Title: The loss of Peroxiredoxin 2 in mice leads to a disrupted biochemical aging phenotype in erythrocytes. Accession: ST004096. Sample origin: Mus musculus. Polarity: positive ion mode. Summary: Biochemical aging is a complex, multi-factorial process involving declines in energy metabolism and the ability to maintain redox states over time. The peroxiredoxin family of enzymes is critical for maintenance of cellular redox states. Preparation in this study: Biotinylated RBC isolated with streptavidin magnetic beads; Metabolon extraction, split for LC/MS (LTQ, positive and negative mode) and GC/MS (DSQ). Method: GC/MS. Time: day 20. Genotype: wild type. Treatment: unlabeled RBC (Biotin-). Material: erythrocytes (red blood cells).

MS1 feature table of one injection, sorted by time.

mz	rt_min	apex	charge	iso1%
131.0	7.11	9.0e4	-	-
146.1	7.11	6.7e4	-	-
132.2	7.11	6.4e4	-	-
221.2	7.11	2.1e5	-	-
291.4	7.11	1.6e5	-	-
203.2	7.11	1.2e5	-	-
116.1	7.11	1.1e5	-	-
130.1	7.11	1.1e5	-	-
118.1	7.11	1.1e5	-	-
128.2	7.11	1.1e5	-	-
290.7	7.11	7.6e4	-	-
202.2	7.11	6.5e4	-	-
222.2	7.11	6.1e4	-	-
193.1	7.11	6.8e4	-	-
209.4	7.11	6.0e4	-	-
281.1	7.12	1.3e5	-	-
66.2	7.12	6.9e4	-	-
76.6	7.13	6.9e4	-	-
205.8	7.13	6.6e4	-	-
76.0	7.17	9.4e4	-	-
149.1	7.19	7.4e4	-	-
132.8	7.19	6.9e4	-	-
120.1	7.19	6.8e4	-	-
299.0	7.20	7.7e4	1	25
191.2	7.21	8.0e4	-	-
72.6	7.21	2.4e5	-	-
146.6	7.21	1.4e5	-	-
188.0	7.22	7.7e4	-	-
71.8	7.22	6.8e4	-	-
267.1	7.23	6.9e4	-	-
281.7	7.24	6.0e4	-	-
148.0	7.25	1.1e5	-	-
206.2	7.25	8.3e4	-	-
149.1	7.25	6.8e4	-	-
189.1	7.25	6.4e4	-	-
192.2	7.25	7.6e4	-	-
95.9	7.25	6.1e4	-	-
72.8	7.27	2.6e5	-	-
191.1	7.28	7.9e4	-	-
96.3	7.32	6.6e4	-	-
